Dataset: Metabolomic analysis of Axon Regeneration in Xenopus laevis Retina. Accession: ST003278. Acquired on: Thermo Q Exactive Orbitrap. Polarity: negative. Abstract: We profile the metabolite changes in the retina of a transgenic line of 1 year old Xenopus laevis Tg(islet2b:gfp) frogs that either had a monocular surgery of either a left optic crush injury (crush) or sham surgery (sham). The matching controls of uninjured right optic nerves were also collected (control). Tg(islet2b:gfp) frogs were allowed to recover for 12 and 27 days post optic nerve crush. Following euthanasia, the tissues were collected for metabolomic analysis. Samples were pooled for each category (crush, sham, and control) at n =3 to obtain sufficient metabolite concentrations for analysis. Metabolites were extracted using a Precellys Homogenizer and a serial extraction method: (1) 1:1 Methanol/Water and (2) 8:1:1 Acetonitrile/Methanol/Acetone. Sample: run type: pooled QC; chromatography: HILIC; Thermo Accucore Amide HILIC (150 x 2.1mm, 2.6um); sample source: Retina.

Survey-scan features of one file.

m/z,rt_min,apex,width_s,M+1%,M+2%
348.010,0.29,7.0e3,6,-,-
143.891,0.29,6.5e3,9,-,-
315.734,0.29,6.5e3,6,-,-
259.765,0.29,6.3e3,5,-,-
183.897,0.29,6.2e3,5,-,-
115.002,0.29,5.4e3,22,-,-
373.010,0.29,5.1e3,10,-,-
220.099,0.29,5.1e3,7,-,-
97.897,0.29,4.5e3,5,-,-
164.900,0.29,4.4e3,9,-,-
87.722,0.29,4.1e3,5,-,-
438.243,0.29,4.1e3,21,-,-
232.764,0.31,6.0e4,7,-,-
125.898,0.31,5.5e4,10,-,-
146.907,0.31,5.3e4,27,-,-
230.766,0.31,4.8e4,7,-,-
146.938,0.31,4.8e4,5,-,-
158.870,0.31,4.5e4,17,-,-
98.906,0.31,4.2e4,19,-,-
253.773,0.31,3.4e4,5,-,-
127.896,0.31,3.3e4,20,-,-
187.894,0.31,3.2e4,18,-,-
231.829,0.31,2.9e4,5,-,-
172.091,0.31,2.4e4,7,-,-
156.876,0.31,2.2e4,7,-,-
197.889,0.31,1.6e4,7,-,-
100.903,0.31,1.6e4,9,-,-
212.881,0.31,6.9e3,6,-,-
224.795,0.31,5.6e3,9,-,-
87.722,0.31,5.5e3,5,-,-
224.913,0.31,4.5e3,14,-,-
279.056,0.31,4.1e3,22,-,-
228.798,0.31,4.0e3,21,-,-
270.794,0.31,3.7e3,32,-,-
498.280,0.31,3.6e3,7,-,-
217.861,0.33,3.6e3,19,-,-
230.827,0.34,8.2e3,21,-,-
107.993,0.38,3.4e4,5,-,-
226.801,0.38,9.3e3,5,-,-
134.861,0.40,2.2e4,16,-,-
